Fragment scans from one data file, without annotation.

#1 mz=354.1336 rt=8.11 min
179.094 5, 261.055 5, 265.086 4, 280.073 2, 292.077 2, 293.081 8, 295.096 12, 297.076 5,
305.081 9, 306.104 7, 307.110 2, 311.091 9, 312.097 2, 320.092 1, 323.089 16, 324.095 4,
336.122 15, 337.126 4, 338.125 1, 354.133 100
